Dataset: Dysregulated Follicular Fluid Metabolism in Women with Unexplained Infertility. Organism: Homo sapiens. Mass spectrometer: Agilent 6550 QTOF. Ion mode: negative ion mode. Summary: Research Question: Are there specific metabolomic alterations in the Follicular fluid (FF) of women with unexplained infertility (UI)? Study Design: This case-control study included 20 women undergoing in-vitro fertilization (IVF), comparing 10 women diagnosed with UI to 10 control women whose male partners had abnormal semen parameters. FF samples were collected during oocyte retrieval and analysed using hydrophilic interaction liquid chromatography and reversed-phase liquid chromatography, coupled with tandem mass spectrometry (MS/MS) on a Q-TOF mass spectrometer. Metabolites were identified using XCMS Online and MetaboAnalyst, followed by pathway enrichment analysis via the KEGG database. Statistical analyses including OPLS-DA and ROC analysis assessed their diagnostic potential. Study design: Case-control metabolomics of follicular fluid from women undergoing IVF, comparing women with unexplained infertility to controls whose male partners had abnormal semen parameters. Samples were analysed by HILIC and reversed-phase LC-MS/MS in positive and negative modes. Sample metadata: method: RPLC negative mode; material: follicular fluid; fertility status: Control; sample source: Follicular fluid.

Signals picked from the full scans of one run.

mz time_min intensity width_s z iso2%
192.930 2.89 8.3e2 66 - -
134.072 2.89 4.4e2 12 - -
299.984 2.89 3.7e2 11 - -
260.781 2.89 3.7e2 17 - -
156.953 2.92 1.1e3 129 - -
173.840 2.92 8.2e2 12 - -
200.802 2.94 1.5e3 147 - -
232.923 2.94 7.4e2 42 - -
170.882 2.94 6.4e2 38 - -
175.837 2.94 5.8e2 76 - -
154.958 2.94 5.6e2 5 - -
268.799 2.94 5.0e2 14 - -
220.845 2.94 3.4e2 8 - -
108.899 2.94 2.7e2 10 - -
170.831 2.96 8.4e2 6 - -
270.795 2.96 4.5e2 25 - -
210.928 2.96 4.3e2 31 - -
177.837 2.96 3.8e2 12 - -
238.091 2.99 6.5e2 13 - -
138.919 2.99 5.9e2 73 - -
246.092 2.99 3.6e2 24 - -
164.922 2.99 3.6e2 7 - -
110.905 3.02 6.0e2 29 - -
330.982 3.02 3.2e2 9 - -
198.805 3.04 2.4e3 414 - -
161.840 3.04 1.4e3 130 - -
192.985 3.06 5.3e2 22 - -
160.914 3.06 4.4e2 14 - -
134.917 3.06 4.4e2 11 - -
165.835 3.06 4.3e2 14 - -
135.894 3.07 6.4e2 12 - -
167.015 3.07 5.1e2 14 - -
164.926 3.09 3.3e2 7 - -
126.903 3.09 3.2e2 18 - -
170.877 3.11 6.1e2 10 - -
198.954 3.11 4.4e2 7 - -
173.841 3.12 6.5e2 8 - -
184.870 3.16 6.7e2 12 - -
129.891 3.16 5.1e2 42 - -
268.800 3.16 4.9e2 21 - -
220.984 3.19 2.8e2 6 - -
182.951 3.22 2.5e2 9 - -
208.901 3.24 9.0e2 33 - -
170.830 3.24 8.5e2 10 - -
223.838 3.25 1.0e3 9 - -
230.984 3.25 4.3e2 17 - -
177.842 3.27 4.9e2 13 - -
210.930 3.27 4.6e2 9 - -
130.991 3.29 2.8e2 6 - -
158.891 3.30 6.7e2 53 - -
180.988 3.30 4.9e2 25 - -
202.801 3.30 4.2e2 47 - -
218.989 3.30 2.9e2 9 - -
186.053 3.32 1.3e3 16 - -
159.843 3.32 8.9e2 71 - -
210.926 3.32 4.4e2 6 - -
125.872 3.32 3.4e2 10 - -
132.885 3.34 1.4e3 40 - -
152.879 3.34 4.9e2 16 - -
266.984 3.34 2.8e2 12 - -
218.929 3.35 5.4e2 20 - -
295.047 3.35 5.0e2 51 - -
217.845 3.35 4.6e2 16 - -
256.766 3.35 3.1e2 7 - -
310.875 3.39 6.1e2 13 - -
256.820 3.39 5.5e2 57 - -
222.840 3.39 4.9e2 36 - -
154.947 3.42 7.7e2 19 - -
204.988 3.42 4.1e2 15 - -
196.874 3.42 3.1e2 12 - -
223.836 3.45 9.9e2 24 - -
207.830 3.45 5.9e2 7 - -
110.907 3.45 5.6e2 15 - -
164.924 3.45 4.0e2 9 - -
208.930 3.47 8.7e2 25 - -
185.116 3.47 5.4e2 31 - -
280.984 3.47 4.4e2 14 - -
266.801 3.47 3.0e2 14 - -
220.843 3.50 7.8e2 61 - -
234.928 3.50 6.0e2 32 - -
228.988 3.50 4.0e2 14 - -
220.980 3.50 3.2e2 5 - -
244.984 3.50 3.1e2 12 - -
258.817 3.52 5.6e2 61 - -
259.812 3.54 1.8e3 69 - -
210.897 3.54 6.3e2 38 - -
179.839 3.54 3.8e2 11 - -
170.834 3.55 7.0e2 22 - -
217.848 3.55 5.4e2 48 - -
264.774 3.55 4.4e2 9 - -
118.029 3.55 3.7e2 25 - -
222.842 3.59 5.8e2 56 - -
143.883 3.59 4.7e2 10 - -
214.997 3.59 3.4e2 11 - -
204.988 3.64 5.5e2 8 - -
142.947 3.64 5.3e2 34 - -
180.985 3.64 3.9e2 7 - -
132.878 3.65 1.2e3 11 - -
159.842 3.65 7.9e2 20 - -
253.825 3.67 3.5e2 19 - -
190.889 3.67 2.5e2 7 - -
180.988 3.70 5.9e2 41 - -
262.778 3.70 4.6e2 6 - -
252.943 3.70 3.0e2 9 - -
268.797 3.72 3.6e2 9 - -
258.917 3.72 2.9e2 12 - -
270.908 3.74 7.2e2 16 - -
266.983 3.74 5.5e2 9 - -
110.906 3.75 6.7e2 30 - -
192.881 3.75 5.3e2 13 - -
192.988 3.75 5.3e2 13 - -
310.879 3.79 7.1e2 39 - -
170.987 3.79 4.8e2 22 - -
298.989 3.79 3.5e2 8 - -
154.958 3.83 6.3e2 6 - -
198.952 3.83 5.6e2 14 - -
162.018 3.83 5.5e2 34 - -
177.842 3.83 5.0e2 14 - -
179.841 3.85 5.2e2 8 - -
161.838 3.87 1.2e3 9 - -
210.892 3.87 6.6e2 13 - -
165.835 3.87 4.6e2 9 - -
261.811 3.87 3.6e2 6 - -
208.901 3.88 9.8e2 35 - -
172.924 3.88 8.6e2 59 - -
112.932 3.88 4.2e2 15 - -
264.775 3.88 3.8e2 6 - -
132.867 3.90 9.4e2 13 - -
168.833 3.90 9.1e2 70 - -
399.004 3.90 2.9e2 5 - -
234.928 3.92 5.1e2 32 - -
187.002 3.92 4.5e2 13 - -
276.992 3.92 4.3e2 15 - -
358.995 3.92 3.4e2 4 - -
202.799 3.92 3.1e2 9 - -
274.993 3.92 2.6e2 12 - -
136.862 3.93 6.1e2 7 - -
138.915 3.93 4.5e2 21 - -
130.991 3.93 4.4e2 15 - -
170.985 3.93 4.1e2 10 - -
216.987 3.93 3.3e2 16 - -
191.016 3.95 3.7e2 13 - -
112.904 3.95 3.4e2 24 - -
150.859 3.98 8.7e2 77 - -
264.781 3.98 3.8e2 9 - -
207.833 4.02 8.9e2 141 - -
230.988 4.02 5.4e2 9 - -
246.995 4.02 4.6e2 14 - -
286.988 4.02 3.8e2 7 - -
220.984 4.02 3.8e2 14 - -
192.930 4.03 6.9e2 77 - -
118.028 4.03 4.9e2 17 - -
324.991 4.05 5.2e2 20 - -
308.995 4.05 3.1e2 9 - -
141.868 4.07 6.0e2 28 - -
254.984 4.07 5.4e2 28 - -
187.869 4.08 5.1e2 7 - -
122.889 4.10 5.1e2 11 - -
210.895 4.10 4.8e2 20 - -
256.819 4.10 4.5e2 13 - -
264.778 4.12 6.3e2 8 - -
143.884 4.12 6.2e2 59 - -
266.983 4.12 5.4e2 7 - -
132.883 4.13 1.6e3 32 - -
204.987 4.13 6.7e2 39 - -
165.838 4.13 6.7e2 22 - -
280.985 4.13 5.7e2 6 - -
282.981 4.13 4.5e2 12 - -
142.949 4.13 4.0e2 10 - -
260.782 4.13 3.4e2 26 - -
132.879 4.15 1.5e3 19 - -
276.987 4.15 4.6e2 13 - -
127.868 4.15 4.4e2 32 - -
112.936 4.15 4.3e2 10 - -
167.018 4.18 6.6e2 32 - -
175.838 4.18 6.3e2 35 - -
138.919 4.18 6.0e2 70 - -
439.159 4.18 4.3e2 19 - -
350.995 4.18 4.2e2 27 - -
423.006 4.18 3.0e2 13 - -
412.998 4.18 2.7e2 11 - -
170.988 4.21 5.2e2 22 - -
155.910 4.21 4.6e2 13 - -
187.866 4.21 4.1e2 8 - -
178.831 4.21 3.5e2 11 - -
205.836 4.23 7.6e2 25 - -
158.918 4.23 5.8e2 80 - -
266.801 4.23 4.7e2 16 - -
363.003 4.23 3.5e2 7 - -
132.919 4.25 9.2e2 114 - -
142.947 4.25 5.1e2 15 - -
318.987 4.25 4.9e2 10 - -
141.868 4.25 4.7e2 6 - -
262.989 4.25 4.1e2 7 - -
190.993 4.25 4.0e2 17 - -
252.941 4.25 3.2e2 8 - -
209.831 4.25 3.1e2 25 - -
215.029 4.25 3.0e2 13 - -
253.825 4.25 2.9e2 6 - -
208.932 4.26 9.0e2 115 - -
187.132 4.26 5.0e2 9 - -
270.983 4.26 4.4e2 4 - -
164.925 4.26 4.3e2 52 - -
449.001 4.26 4.2e2 11 - -
372.931 4.26 3.7e2 12 - -
405.015 4.26 3.5e2 9 - -
230.986 4.28 7.1e2 13 - -
135.890 4.28 5.6e2 7 - -
125.871 4.28 5.6e2 54 - -
346.992 4.28 4.8e2 10 - -
166.994 4.28 4.6e2 13 - -
232.984 4.30 3.1e2 8 - -
330.917 4.31 1.6e3 150 - -
258.918 4.31 8.1e2 19 - -
232.922 4.31 7.8e2 5 - -
158.891 4.31 7.4e2 29 - -
254.985 4.31 7.2e2 25 - -
304.985 4.31 5.6e2 8 - -
375.000 4.31 3.6e2 11 - -
136.889 4.33 1.7e3 28 - -
154.946 4.33 6.3e2 20 - -
186.868 4.33 4.1e2 12 - -
221.082 4.33 3.7e2 8 - -
203.796 4.35 1.1e3 264 - -
262.782 4.35 6.2e2 25 - -
248.995 4.35 5.4e2 19 - -
264.990 4.35 5.2e2 20 - -
405.000 4.35 4.4e2 22 - -
308.995 4.35 4.1e2 20 - -
306.992 4.35 4.1e2 10 - -
231.005 4.35 3.8e2 12 - -
204.823 4.35 3.1e2 9 - -
324.990 4.38 7.4e2 12 - -
136.862 4.38 6.9e2 11 - -
179.840 4.38 5.9e2 24 - -
316.874 4.38 4.9e2 32 - -
224.993 4.38 3.6e2 13 - -
330.981 4.41 5.3e2 13 - -
160.914 4.43 7.0e2 13 - -
281.058 4.43 4.0e2 11 - -
112.935 4.43 4.0e2 32 - -
348.884 4.43 3.4e2 21 - -
223.838 4.45 1.3e3 34 - -
152.881 4.45 7.0e2 27 - -
300.991 4.45 6.2e2 30 - -
158.889 4.45 6.1e2 5 - -
246.094 4.45 5.1e2 40 - -
284.994 4.45 5.0e2 5 - -
270.906 4.45 5.0e2 48 - -
112.904 4.45 3.5e2 24 - -
128.994 4.45 3.1e2 19 - -
167.016 4.46 7.4e2 7 - -
304.981 4.46 6.7e2 8 - -
286.985 4.46 6.2e2 22 - -
202.801 4.46 4.7e2 13 - -
269.137 4.46 4.2e2 27 - -
224.997 4.46 4.1e2 21 - -
132.885 4.48 1.7e3 12 - -
346.887 4.48 8.0e2 87 - -
334.988 4.48 6.0e2 7 - -
217.845 4.48 4.9e2 6 - -
126.903 4.48 3.9e2 5 - -
220.984 4.50 6.4e2 17 - -
380.983 4.50 4.4e2 17 - -
239.090 4.50 4.1e2 8 - -
445.204 4.50 3.5e2 9 - -
132.880 4.51 1.7e3 12 - -
187.129 4.51 1.2e3 19 - -
373.006 4.51 5.1e2 7 - -
296.992 4.51 4.9e2 8 - -
112.984 4.51 4.4e2 20 - -
215.030 4.51 4.1e2 7 - -
176.995 4.51 3.5e2 16 - -
132.867 4.53 1.4e3 23 - -
387.170 4.53 4.2e2 16 - -
210.930 4.53 3.9e2 46 - -
418.992 4.53 3.3e2 6 - -
210.898 4.55 6.2e2 24 - -
344.988 4.55 6.1e2 10 - -
401.006 4.55 3.9e2 11 - -
313.877 4.55 3.5e2 12 - -
386.167 4.58 6.3e2 47 - -
408.985 4.58 4.5e2 10 - -
440.997 4.58 3.6e2 15 - -
280.984 4.61 8.7e2 12 - -
110.905 4.61 8.1e2 17 - -
258.997 4.61 5.3e2 11 - -
350.994 4.61 5.2e2 8 - -
296.995 4.61 4.0e2 11 - -
406.990 4.61 3.0e2 11 - -
220.845 4.63 7.3e2 41 - -
192.986 4.63 6.3e2 14 - -
166.994 4.63 6.0e2 11 - -
228.861 4.63 4.2e2 9 - -
434.997 4.63 4.0e2 9 - -
398.993 4.63 3.6e2 13 - -
399.173 4.64 1.3e3 7 - -
423.001 4.64 5.2e2 10 - -
363.002 4.64 5.1e2 9 - -
387.005 4.64 4.2e2 14 - -
192.891 4.64 4.1e2 8 - -
332.988 4.64 3.8e2 10 - -
278.992 4.64 3.8e2 6 - -
268.793 4.64 3.5e2 11 - -
157.906 4.64 2.8e2 10 - -
223.841 4.66 1.7e3 22 - -
116.993 4.66 7.9e2 25 - -
218.985 4.66 7.2e2 12 - -
340.994 4.66 5.8e2 22 - -
208.901 4.66 5.6e2 70 - -
256.818 4.66 5.4e2 22 - -
178.993 4.66 5.3e2 16 - -
368.988 4.66 4.7e2 24 - -
253.821 4.66 4.0e2 8 - -
124.889 4.66 3.1e2 12 - -
312.879 4.68 1.3e3 74 - -
406.898 4.68 1.2e3 102 - -
244.986 4.68 7.2e2 12 - -
356.993 4.68 6.6e2 40 - -
294.977 4.68 4.4e2 12 - -
251.090 4.69 6.7e2 32 - -
162.999 4.69 6.1e2 43 - -
212.995 4.69 5.9e2 22 - -
260.995 4.69 5.5e2 19 - -
374.981 4.69 4.9e2 20 - -
326.984 4.69 4.9e2 25 - -
382.996 4.69 4.5e2 25 - -
360.989 4.69 4.3e2 17 - -
348.988 4.69 4.0e2 6 - -
205.836 4.71 1.1e3 20 - -
167.019 4.71 9.3e2 23 - -
165.835 4.71 7.3e2 159 - -
154.945 4.71 6.2e2 16 - -
354.993 4.71 6.0e2 8 - -
193.083 4.71 5.2e2 24 - -
380.986 4.71 5.2e2 12 - -
400.180 4.71 4.8e2 18 - -
234.931 4.71 4.7e2 11 - -
258.988 4.71 4.3e2 10 - -
541.260 4.73 1.4e3 25 - -
342.986 4.73 7.1e2 9 - -
268.983 4.73 6.2e2 10 - -
311.880 4.73 5.0e2 52 - -
332.914 4.73 3.8e2 8 - -
373.001 4.74 5.9e2 11 - -
306.995 4.74 5.0e2 11 - -
181.836 4.74 4.5e2 8 - -
264.778 4.74 4.1e2 20 - -
452.994 4.74 3.9e2 8 - -
384.989 4.74 3.6e2 13 - -
126.903 4.74 2.8e2 7 - -
141.883 4.78 9.3e2 12 - -
334.986 4.78 6.5e2 10 - -
232.981 4.78 5.2e2 8 - -
419.003 4.78 4.5e2 13 - -
392.992 4.78 4.3e2 12 - -
224.845 4.78 4.1e2 13 - -
424.997 4.78 3.9e2 11 - -
168.832 4.81 1.0e3 25 - -
330.978 4.81 9.7e2 6 - -
192.887 4.81 6.3e2 8 - -
110.908 4.81 5.7e2 10 - -
455.012 4.81 4.8e2 14 - -
353.038 4.82 2.1e3 15 - -
266.984 4.82 9.8e2 31 - -
314.876 4.82 9.5e2 55 - -
167.015 4.82 9.0e2 21 - -
405.014 4.82 5.1e2 19 - -
200.919 4.82 4.5e2 12 - -
421.010 4.82 4.1e2 7 - -
132.879 4.84 1.6e3 10 - -
228.863 4.84 6.0e2 22 - -
142.947 4.84 5.1e2 40 - -
435.002 4.84 4.6e2 26 - -
164.926 4.84 4.2e2 7 - -
196.983 4.84 3.2e2 14 - -
200.802 4.86 1.3e3 151 - -
286.990 4.86 8.4e2 20 - -
150.883 4.86 8.0e2 20 - -
232.923 4.86 6.9e2 19 - -
130.991 4.86 6.0e2 16 - -
290.985 4.86 5.6e2 12 - -
365.002 4.86 5.0e2 12 - -
176.995 4.86 3.6e2 16 - -
543.277 4.86 3.4e2 19 - -
132.919 4.87 9.8e2 119 - -
205.836 4.87 9.3e2 83 - -
234.930 4.87 7.2e2 58 - -
255.111 4.87 6.6e2 24 - -
366.996 4.87 5.9e2 21 - -
378.998 4.87 5.8e2 13 - -
400.988 4.87 5.5e2 10 - -
386.173 4.87 4.9e2 11 - -
226.991 4.87 4.9e2 19 - -
254.940 4.87 4.2e2 13 - -
152.996 4.87 4.1e2 19 - -
198.998 4.87 4.0e2 19 - -
408.990 4.87 3.8e2 9 - -
420.987 4.87 3.3e2 6 - -
174.919 4.89 7.3e2 42 - -
